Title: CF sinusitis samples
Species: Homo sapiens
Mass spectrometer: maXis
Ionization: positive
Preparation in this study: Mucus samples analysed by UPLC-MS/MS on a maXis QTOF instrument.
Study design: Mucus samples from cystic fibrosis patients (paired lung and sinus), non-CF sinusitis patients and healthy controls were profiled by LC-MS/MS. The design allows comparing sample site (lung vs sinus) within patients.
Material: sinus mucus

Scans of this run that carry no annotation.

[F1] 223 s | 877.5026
  Peak m/z  Abundance
   877.505        999
   855.267        110
   221.162        101
   619.737         97
   265.164         94
   669.463         94
   533.764         84
   717.217         83
   548.352         82
   586.263         82
   450.222         80
   616.352         80
   873.140         80
   875.969         77
   402.110         76
   669.195         76
   735.124         75
   666.428         73
   133.087         71
   343.125         71
   127.044         69
   215.134         69

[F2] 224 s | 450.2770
  Peak m/z  Abundance
   133.086        999
   177.111        419
   102.067        290
   124.081        283
   155.098        179
   146.094        150
   111.078         93
   142.092         77
   168.107         76
   190.121         63
   283.181         61
   447.734         59
   175.098         58
   243.156         58
   113.065         57
   223.158         48
   221.140         47
   377.883         44
   399.672         44
   132.107         44
   345.966         44
   394.721         44

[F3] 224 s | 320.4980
  Peak m/z  Abundance
   240.114        999
   262.128        823
   233.071        507
   296.914        368
   189.043        365
   284.126        347
   207.061        305
   161.063        300
   196.091        298
   163.024        295
   306.154        295
   284.151        292
   183.081        287
   251.085        261
   218.102        248
   121.160        235
   174.071        199
   234.907        197
   145.014        194
   197.075        186
   185.131        184
   131.068        179

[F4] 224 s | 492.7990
  Peak m/z  Abundance
   120.082        999
   133.087        999
   321.672        792
   129.105        758
   177.113        735
   166.089        615
   349.201        603
   203.065        574
   195.058        551
   215.140        523
   432.835        505
   187.084        476
   484.253        476
   345.706        465
   401.903        459
   271.099        448
   244.098        425
   418.688        419
   446.278        419
   286.188        413
   408.807        408
   389.967        402

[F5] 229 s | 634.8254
  Peak m/z  Abundance
   230.154        999
   634.825        674
   129.103        506
   212.138        410
   626.318        289
   613.293        253
   628.314        211
   331.199        185
   626.817        170
   231.157        159
   531.253        144
   487.565        138
   565.299        138
   569.285        134
   185.135        132
   274.118        132
   559.466        132
   625.815        132
   524.749        130
   229.155        128
   237.127        127
   173.135        125

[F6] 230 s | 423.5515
  Peak m/z  Abundance
   235.122        999
   120.081        788
   129.103        603
   399.695        267
   155.128        264
   357.875        247
   237.139        244
   230.156        241
   295.199        241
   332.390        241
   384.852        237
   122.069        231
   314.136        231
   332.655        231
   339.060        221
   386.470        221
   218.139        214
   334.917        214
   394.840        214
    97.028        211
   117.064        211
   377.121        211

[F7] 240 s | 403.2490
  Peak m/z  Abundance
   133.086        999
   102.068        640
   124.081        510
   177.114        380
   111.071        272
   146.094        256
   155.100        192
   327.881        145
   117.090        141
   144.079        120
   347.396        115
   271.115        112
   374.864        106
   173.119        103
   318.017        103
   196.085        100
   330.108        100
   305.122         96
   134.091         93
   338.928         93
   357.679         93
   261.126         92

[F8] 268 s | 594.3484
  Peak m/z  Abundance
   133.086        999
   144.078        759
   166.093        732
   177.112        700
   254.141        646
   124.079        615
   210.120        515
   371.227        461
   232.131        443
   188.104        439
   221.140        393
   191.768        371
   199.178        371
   102.064        366
   392.207        362
   266.176        357
   270.899        348
   525.634        348
   155.101        344
   199.127        339
   309.157        339
   488.819        339

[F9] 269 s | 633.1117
  Peak m/z  Abundance
   166.089        999
   177.113        957
   235.147        689
   155.103        610
   146.101        405
   204.770        400
   168.100        389
   250.803        389
   279.815        389
   133.084        384
   446.228        384
   235.802        379
   525.271        379
   365.106        363
   480.756        363
   426.918        358
   124.077        352
   192.101        352
   232.131        352
   261.138        347
   243.141        337
   630.694        331

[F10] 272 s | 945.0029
  Peak m/z  Abundance
   945.014        999
   694.167        884
   776.661        858
   777.715        781
   763.649        705
   349.149        679
   736.732        641
   215.134        589
   622.752        589
   685.323        576
   116.082        563
   136.073        551
   204.085        551
   931.364        525
   537.145        500
   407.199        487
   302.150        474
   740.670        474
   843.712        474
   855.610        461
   362.214        448
   873.011        448

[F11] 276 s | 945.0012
  Peak m/z  Abundance
   791.675        999
   186.082        868
   442.218        868
   415.181        854
   442.741        811
   647.306        796
   797.683        782
   815.061        782
   938.100        753
   215.140        739
   719.366        724
   157.102        680
   944.995        680
   538.867        666
   893.576        666
   778.142        608
   858.693        594
   833.626        579
   751.363        565
   787.447        565
   847.711        536
   767.707        507

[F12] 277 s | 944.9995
  Peak m/z  Abundance
   945.005        999
   268.167        580
   113.069        572
   745.732        555
   825.601        495
   836.945        495
   908.775        487
   761.412        478
   347.166        461
   187.110        453
   239.169        418
   154.101        393
   935.974        393
   881.493        384
   798.111        358
   829.706        358
   672.757        333
   876.607        333
   358.206        324
   789.134        324
   811.259        316
   245.081        307

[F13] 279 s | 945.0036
  Peak m/z  Abundance
   732.310        999
   748.659        860
   590.313        832
   942.054        805
   723.359        777
   822.721        721
   680.683        666
   217.117        652
   366.130        638
   851.041        638
   430.308        555
   762.692        513
   707.337        486
   842.672        486
   390.195        472
   682.289        472
   813.335        472
   679.718        458
   945.005        430
   758.334        416
   603.808        319
   745.314        305

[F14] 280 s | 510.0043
  Peak m/z  Abundance
   388.897        999
   370.881        763
   149.088        755
   372.897        674
   214.113        634
   315.166        593
   232.137        585
   254.139        577
   131.057        560
   242.868        560
   276.162        552
   326.171        552
   331.168        552
   330.390        536
   391.324        528
   111.039        520
   481.197        520
   102.067        512
   188.099        512
   210.116        512
   348.870        512
   393.832        512

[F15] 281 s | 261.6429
  Peak m/z  Abundance
   236.949        999
   218.933        666
   254.961        626
   200.928        466
   220.933        409
   239.927        369
   256.939        306
    97.965        302
   234.949        302
   224.931        298
   201.932        293
   133.980        289
   138.995        289
   203.951        284
   238.963        284
   109.103        275
   116.004        271
   143.997        262
   152.958        262
   141.998        258
   179.024        253
   206.920        253

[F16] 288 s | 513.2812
  Peak m/z  Abundance
   144.078        999
   166.089        543
   495.778        374
   133.085        360
   175.086        352
   315.145        343
   258.169        317
   210.105        308
   232.134        300
   241.870        300
   102.073        295
   414.192        295
   436.827        295
   513.286        295
   190.125        287
   424.893        287
   233.789        282
   452.319        282
   235.790        278
   434.849        278
   354.877        274
   221.137        269

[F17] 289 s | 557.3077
  Peak m/z  Abundance
   144.080        999
   102.064        956
   133.089        895
   425.492        799
   397.339        669
   426.223        669
   169.087        652
   205.865        643
   364.190        634
   535.928        625
   279.819        617
   463.867        617
   168.109        608
   397.879        599
   232.128        591
   145.069        582
   231.770        582
   422.893        582
   259.886        565
   519.012        565
   245.134        539
   454.875        539

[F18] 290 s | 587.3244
  Peak m/z  Abundance
   175.088        999
   102.067        732
   166.093        630
   191.769        535
   210.113        535
   309.171        535
   237.139        522
   255.064        490
   418.892        490
   221.118        477
   226.121        477
   502.764        477
   147.104        458
   436.894        458
   247.129        445
   252.875        445
   457.498        439
   282.147        433
   133.083        420
   447.734        420
   473.808        420
   475.312        420

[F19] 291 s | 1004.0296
  Peak m/z  Abundance
   944.002        999
   781.666        324
   351.182        301
   718.224        279
   512.224        261
   839.244        261
   188.105        248
   862.102        248
   944.986        239
   943.337        230
   217.109        220
   519.796        216
   257.086        207
   944.071        207
   468.335        203
   903.641        198
   835.989        189
   843.758        189
   772.745        185
   925.131        175
   945.080        166
   135.002        153

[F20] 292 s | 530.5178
  Peak m/z  Abundance
   102.067        999
   425.870        559
   221.127        546
   146.093        533
   207.118        526
   439.810        513
   193.116        500
   421.883        500
   434.866        493
   453.806        486
   502.751        486
   528.641        466
   309.168        453
   445.870        446
   489.497        440
   417.829        433
   368.999        426
   250.807        420
   152.057        413
   193.089        413
   241.140        413
   210.122        406

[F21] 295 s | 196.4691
  Peak m/z  Abundance
   174.974        999
   156.964        994
   138.952        844
   152.954        554
   113.981        388
   157.052        342
   155.940        321
   161.959        310
   162.933        305
   194.916        305
   180.965        300
   107.938        295
   138.972        280
   167.960        280
   183.971        280
   136.940        274
   157.959        274
    98.058        238
   100.960        238
   132.961        228
   140.959        217
   135.081        207

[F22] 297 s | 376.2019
  Peak m/z  Abundance
   290.899        999
   312.918        648
   229.130        492
   338.917        336
   261.888        317
   315.852        312
   246.895        307
   263.117        302
   297.233        297
   320.867        297
   196.916        292
   280.889        283
   336.218        273
   230.934        268
   296.911        263
   282.856        258
   287.845        258
   294.899        258
   318.901        258
   334.895        258
   252.948        253
   259.879        253

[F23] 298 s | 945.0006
  Peak m/z  Abundance
   900.819        999
   453.280        591
   813.675        558
   822.173        537
   401.209        526
   750.032        526
   762.373        515
   904.682        483
   213.162        472
   304.215        472
   525.301        451
   480.328        408
   158.047        397
   102.053        376
   732.714        376
   847.700        354
   860.712        354
   667.713        344
   865.986        333
   671.261        322
   718.737        279
   846.171        279

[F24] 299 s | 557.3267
  Peak m/z  Abundance
   144.076        999
   155.101        535
   405.850        503
    60.036        480
   424.802        480
   451.828        480
   102.063        472
   436.815        472
   209.082        456
   166.093        448
   171.036        440
   300.816        440
   414.849        440
   133.083        433
   331.168        433
   514.131        433
   433.879        417
   188.105        409
   409.410        409
   304.128        401
   408.875        393
   510.392        393

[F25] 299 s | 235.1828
  Peak m/z  Abundance
   218.941        999
   200.946        649
   164.931        632
   183.949        615
   146.912        572
   117.070        555
   184.944        529
   196.955        529
   198.805        521
   113.947        512
   217.930        512
    86.094        504
   171.958        504
   175.062        504
   101.950        495
   170.975        487
   195.169        487
   229.018        487
   174.954        478
   165.089        470
   182.935        470
   186.944        461

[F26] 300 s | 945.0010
  Peak m/z  Abundance
   136.073        999
   767.189        940
   810.397        850
   809.180        820
   766.142        790
   645.773        775
   739.317        775
   219.140        760
   884.101        760
   910.096        731
   185.160        686
   201.116        656
   286.173        597
   814.630        582
   942.476        582
   752.350        567
   360.153        552
   810.885        552
   617.821        507
   887.649        477
   815.431        432
   752.716        403

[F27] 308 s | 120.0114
  Peak m/z  Abundance
   105.069        999

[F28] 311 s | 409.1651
  Peak m/z  Abundance
   409.162        999
   370.883        353
   316.850        193
   352.879        151
   292.908        149
   225.158        125
   256.206        125
   387.852        115
   363.864        112
   288.896        110
   350.874        109
   297.223        104
   331.386        104
   171.106        103
   341.243        103
   313.871        101
   201.042        100
   340.876        100
   314.058         98
   323.226         95
   250.945         90
   275.868         90

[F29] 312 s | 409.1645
  Peak m/z  Abundance
   409.165        999
   370.879        330
   368.890        299
   388.893        262
   316.845        253
   276.900        250
   292.905        250
   364.859        247
   349.886        234
   352.873        219
   359.881        219
   247.994        194
   320.022        191
   348.874        188
   350.879        185
   272.891        182
   325.916        182
   320.898        179
   194.943        176
   290.901        176
   300.861        176
   341.383        176

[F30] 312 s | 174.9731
  Peak m/z  Abundance
   174.973        999
   156.964        847
   132.005        787
   140.959        628
   170.968        556
   134.940        549
   133.980        496
   158.975        490
   138.952        463
   124.973        443
   115.968        430
   134.977        430
   158.064        430
   121.029        397
   147.991        397
   116.931        384
   124.007        377
   150.015        364
   135.107        357
   155.987        351
   139.949        344
   147.000        337

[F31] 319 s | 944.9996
  Peak m/z  Abundance
   944.989        999
   256.088        858
   783.687        858
   229.069        819
   257.124        755
   781.165        755
   794.129        717
   136.071        691
   690.407        679
   237.136        563
   286.180        563
   775.979        563
   737.743        538
   766.726        525
   829.666        525
   633.772        500
   890.622        500
   805.052        461
   809.469        461
   325.237        435
   766.682        435
   830.635        423

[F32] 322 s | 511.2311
  Peak m/z  Abundance
   511.232        999
   318.859        153
   372.897        153
   474.809        153
   503.800        151
   303.337        144
   402.825        138
   358.794        134
   416.366        134
   394.852        127
   443.851        127
   311.822        123
   404.712        123
   254.143        121
   336.883        119
    99.093        117
   500.767        115
   485.257        112
   121.064        110
   412.311        108
   447.827        108
   427.349        106

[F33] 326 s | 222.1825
  Peak m/z  Abundance
   134.941        999
   140.961        726
   152.952        598
   116.933        582
   194.909        510
   122.952        474
   138.965        391
   170.960        340
   212.932        324
   136.939        319
   164.925        319
   168.965        319
   217.012        319
   118.947        304
   176.977        288
   141.934        278
   174.881        258
   177.984        252
   211.906        252
   112.007        247
   150.955        237
   189.045        237

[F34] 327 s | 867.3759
  Peak m/z  Abundance
   453.171        999
   454.173        311
   455.176        283
   684.693        238
   151.036        230
   157.137        224
   679.267        220
   620.822        217
   747.668        217
   844.042        206
   120.090        199
   847.364        199
   184.081        196
   737.165        196
   580.749        192
   688.714        192
   775.740        189
   416.204        185
   438.230        185
   454.222        171
   803.224        168
   107.969        157

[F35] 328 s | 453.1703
  Peak m/z  Abundance
   370.889        999
   395.343        747
   355.113        669
   373.812        591
   291.823        573
   311.907        565
   274.907        556
   388.911        539
   246.885        530
   388.844        521
   300.847        504
   414.859        504
   329.880        495
   377.860        495
   435.842        495
   396.864        487
   144.069        478
   344.889        478
   357.751        478
   372.920        478
   314.863        469
   428.852        452

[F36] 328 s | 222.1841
  Peak m/z  Abundance
   170.964        999
   134.941        879
   116.933        850
   158.974        850
   122.947        768
   176.983        753
   140.959        686
   152.956        604
    97.969        559
   101.950        507
   138.968        507
   116.984        485
   162.932        470
   183.930        440
   195.992        440
   160.978        425
   212.918        425
   179.008        410
    98.982        380
   199.924        365
   161.162        358
   210.116        350

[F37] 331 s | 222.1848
  Peak m/z  Abundance
   158.973        999
   134.941        927
   176.983        704
   122.952        662
   116.931        602
   163.935        536
   141.934        439
   156.978        427
   144.930        409
   140.964        403
   148.047        403
    84.958        379
   153.018        379
   150.953        355
   170.968        355
   152.950        349
   113.966        343
   121.101        337
   138.941        331
   194.910        331
   127.035        301
   135.093        301

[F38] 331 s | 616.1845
  Peak m/z  Abundance
   616.180        999
   557.169        276
   614.185        162
   255.872        139
   327.204        123
   480.259        116
   197.075        112
   458.823        110
   358.372        105
   411.834        101
   437.818        101
   497.756         98
   551.805         98
   525.050         96
   463.408         89
   136.924         87
   386.348         87
   437.206         87
   540.823         87
   558.149         87
   308.168         85
   346.154         85

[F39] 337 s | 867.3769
  Peak m/z  Abundance
   453.171        999
   454.174        255
   455.172        115
   456.173         31
   453.656         20
   437.196         14
   453.239         14

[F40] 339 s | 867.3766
  Peak m/z  Abundance
   453.171        999
   454.171        363
   455.172        166
   453.302         31
   596.844         31
   793.630         30
   437.984         24
   453.107         21
   256.136         21
   437.185         21
   438.197         20
   455.389         20
   411.124         20
   558.473         20
   759.332         20
   826.699         19
   342.189         19
   450.201         19
   713.693         19
   779.031         19
   340.182         18
   568.773         18

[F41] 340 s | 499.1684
  Peak m/z  Abundance
   437.197        999
   124.990        509
   277.074        455
   365.098        394
   471.164        365
   453.166        343
   185.013        336
   143.003        320
   251.059        254
   438.202        246
   203.022        244
   454.170        240
   319.082        195
   235.064        193
   233.050        174
   455.159        148
   472.175        142
   259.067        140
   366.101        139
   226.034        133
   221.056        123
   322.977        123

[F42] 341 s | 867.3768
  Peak m/z  Abundance
   453.170        999
   454.175        354
   455.170        177
   752.640         60
   247.154         51
   158.094         48
   244.098         47
   710.708         46
   733.053         44
   689.706         42
   453.251         41
   455.236         41
   120.082         40
   156.079         40
   756.702         40
   456.178         39
   589.399         39
   437.195         38
   726.676         38
   831.662         38
   599.214         36
   455.342         33

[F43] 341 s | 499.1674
  Peak m/z  Abundance
   437.196        999
   185.016        450
   471.168        288
   438.200        229
   233.052        213
   365.095        189
   499.170        183
   124.991        179
   453.162        175
   277.077        167
   295.087        159
   489.182        155
   143.001        147
   359.266        147
   188.105        137
   265.087        137
   436.881        135
   284.002        129
   204.025        127
   300.167        127
   126.997        125
   275.058        125

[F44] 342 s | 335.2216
  Peak m/z  Abundance
   330.935        999
   258.885        738
   296.913        698
   321.390        579
   258.907        539
   158.929        523
   256.889        516
   285.880        516
   248.949        507
   260.923        500
   292.898        491
   153.100        484
   300.906        484
   212.921        476
   277.901        476
   252.920        468
   272.896        460
   312.929        444
   214.918        436
   216.922        412
   187.042        396
   312.966        396

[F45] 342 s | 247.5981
  Peak m/z  Abundance
   135.080        999
   169.058        555
   107.087        435
   231.931        431
   184.950        414
   140.987        389
   124.988        384
   194.907        337
   166.947        312
   149.058        307
   156.046        299
   213.921        299
   114.028        295
   177.085        295
   220.958        295
   123.038        286
    98.976        278
   125.936        273
   180.949        273
   134.031        269
   162.991        265
   181.067        265

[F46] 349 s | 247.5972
  Peak m/z  Abundance
   135.079        999
   107.085        710
    98.977        367
   200.948        301
   136.084        270
   110.977        219
   202.929        200
   114.032        181
   132.045        167
   140.981        167
   162.017        165
   112.972        162
   141.001        160
   128.892        157
   142.048        157
   143.001        157
   115.033        155
   169.051        150
   174.899        150
   194.907        148
   229.057        146
   105.081        143

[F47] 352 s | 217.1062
  Peak m/z  Abundance
   194.910        999
   200.944        512
   158.094        504
   158.984        487
   180.903        479
   107.051        445
   174.977        437
   158.921        428
   191.946        428
   194.996        420
   207.032        411
   179.933        403
   170.958        378
   173.932        378
   158.069        369
   131.089        361
   148.908        361
   140.919        344
   210.881        302
   135.009        277
   175.112        185
   138.967        143

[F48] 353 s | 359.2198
  Peak m/z  Abundance
   329.884        999
   278.934        470
   300.899        398
   319.890        383
   331.219        373
   264.837        340
   280.908        340
   289.919        335
   299.895        320
   305.939        320
   269.920        306
   280.872        296
   302.890        286
   320.897        281
   284.875        267
   306.897        262
   249.906        257
   260.949        257
   249.934        247
   230.067        242
   306.172        238
   338.909        238

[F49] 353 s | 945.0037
  Peak m/z  Abundance
   945.017        999
   843.302        949
   814.652        932
   796.329        898
   841.580        898
   472.496        796
   848.685        745
   785.722        711
   670.921        593
   923.159        593
   719.377        559
   438.205        542
   758.888        271
   676.313        254
   822.111        169

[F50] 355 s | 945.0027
  Peak m/z  Abundance
   107.963        999
   808.150        929
   828.795        873
   150.984        845
   222.140        774
   836.133        690
   851.087        690
   245.072        591
   741.646        549
   816.625        535
   931.638        507
   633.361        493
   722.744        493
   847.764        479
   437.210        464
   793.742        450
   837.008        380
   787.034        366
   866.057        366
   662.319        352
   823.041        239
   927.457        127

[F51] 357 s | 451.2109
  Peak m/z  Abundance
   451.213        999
   388.907        314
   381.202        304
   343.829        280
   368.884        265
   370.887        262
   305.205        234
   249.114        227
   312.839        227
   375.211        217
   398.491        217
   334.855        213
   296.881        210
   318.869        210
   233.078        203
   144.074        196
   268.875        196
   328.883        196
   334.887        192
   206.895        189
   372.836        185
   336.894        182

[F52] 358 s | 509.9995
  Peak m/z  Abundance
   451.208        999
   186.093        617
   492.314        593
   313.205        577
   247.023        569
   407.187        569
   119.094        512
   389.787        503
   403.464        503
   464.857        503
   339.158        495
   388.889        479
   166.085        447
   372.870        430
   414.889        430
   113.057        398
   133.084        398
   429.058        390
   389.891        382
   397.772        374
   265.138        366
   462.817        366

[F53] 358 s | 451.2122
  Peak m/z  Abundance
   451.213        999
   387.844        115
   344.202        109
   394.951        103
   298.958         98
   393.366         95
   257.118         93
   300.150         93
   373.847         92
   118.916         90
   369.152         90
   385.203         90
   331.364         89
   137.068         87
   395.849         87
   378.959         86
   370.888         82
   387.170         82
   145.019         81
   274.893         81
   384.879         81
   338.192         79

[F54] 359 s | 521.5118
  Peak m/z  Abundance
   184.073        999
   153.031        318
   104.108        305
   340.417        272
   507.506        268
   518.327        268
   405.874        263
   338.276        259
   144.069        255
   471.294        255
   451.985        251
   463.824        251
   481.223        242
   472.791        238
   247.903        222
   292.895        217
   400.806        217
   472.851        217
   303.112        213
   421.834        213
   476.241        205
   502.801        201

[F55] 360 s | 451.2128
  Peak m/z  Abundance
   451.217        999
   352.875        645
   359.881        453
   380.860        403
   398.860        397
   344.841        379
   405.882        379
   341.246        366
   393.828        366
   197.013        360
   376.839        360
   417.345        360
   349.848        354
   351.858        348
   394.866        348
   344.874        341
   370.889        329
   388.871        329
   372.363        316
   136.080        310
   428.852        310
   354.888        285

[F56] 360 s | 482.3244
  Peak m/z  Abundance
   184.076        999
   119.073        400
   398.161        400
   104.104        365
   258.105        365
   430.362        360
   370.112        354
   428.296        354
   300.261        342
   384.863        342
   215.090        337
   385.144        331
   482.321        331
   191.029        320
   153.092        308
   321.912        308
   344.328        303
   166.060        297
   401.403        297
   238.139        291
   464.315        291
   398.904        285

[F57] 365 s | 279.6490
  Peak m/z  Abundance
   184.072        999
   229.919        658
   104.105        576
   158.042        525
   118.923        519
   112.991        468
   162.942        449
   199.069        443
   241.955        443
   141.037        430
   110.976        417
   121.022        405
   149.061        386
   237.964        386
    97.098        373
   162.012        367
   228.919        367
   180.960        360
   241.106        360
   277.185        360
   183.944        354
   222.933        354

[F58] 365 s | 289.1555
  Peak m/z  Abundance
   184.070        999
   176.936        990
   254.949        651
   162.948        614
   118.000        596
   259.979        596
   196.921        578
   230.941        578
   268.901        559
   254.914        541
   118.921        513
   151.058        513
   229.015        513
   112.923        504
   174.978        504
   125.002        495
   186.922        495
   245.901        486
   107.088        477
   223.904        477
   260.946        467
   249.177        458

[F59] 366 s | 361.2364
  Peak m/z  Abundance
   290.898        999
   302.891        858
   154.047        681
   281.723        628
   303.865        628
   331.897        619
   299.916        583
   260.917        566
   318.916        566
   143.005        548
   251.920        539
   222.912        521
   275.858        521
   292.915        521
   339.877        521
   272.896        513
   300.961        513
   323.377        513
   339.910        513
   302.195        495
   310.366        486
   338.905        486

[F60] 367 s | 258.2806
  Peak m/z  Abundance
   200.927        999
   236.950        531
   218.937        516
   111.951        305
   194.910        279
   235.933        279
   117.939        267
   135.081        267
   216.968        249
   234.942        241
   179.029        223
   172.967        219
   182.938        215
   128.987        212
   213.915        212
   182.914        204
   173.935        200
   185.908        197
   196.916        197
   254.959        197
   106.966        189
   223.932        189

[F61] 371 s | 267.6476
  Peak m/z  Abundance
   184.072        999
   134.946        747
   228.979        747
   136.932        710
   256.053        599
   240.104        592
   251.936        577
   181.026        562
   230.931        540
   170.103        525
   181.053        488
   154.944        481
   184.884        481
   193.089        481
   201.907        474
   251.188        459
   199.066        422
   232.938        422
   246.064        422
   247.017        422
   162.954        407
   180.948        407

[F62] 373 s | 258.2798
  Peak m/z  Abundance
   200.930        999
   236.947        819
   234.942        813
   218.936        639
   216.927        611
   221.930        562
   136.931        486
   193.919        426
   235.950        399
   198.923        377
   140.926        371
   250.989        339
   172.957        322
   219.936        317
   254.963        317
   182.911        306
   194.910        295
   170.012        289
   115.006        284
   210.921        284
   252.938        284
   213.918        273

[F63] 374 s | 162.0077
  Peak m/z  Abundance
   146.084        999
   122.950        928
   134.096        839
   135.104        839
   115.010        660
   124.973        651
   145.075        651
   115.972        598
   154.954        562
   116.930        553
   120.939        553
    91.051        544
   105.034        518
   121.090        518
   122.022        490
   130.947        473
   128.044        446
   132.054        446
   119.969        437
   100.932        428
   133.978        428
   120.954        419
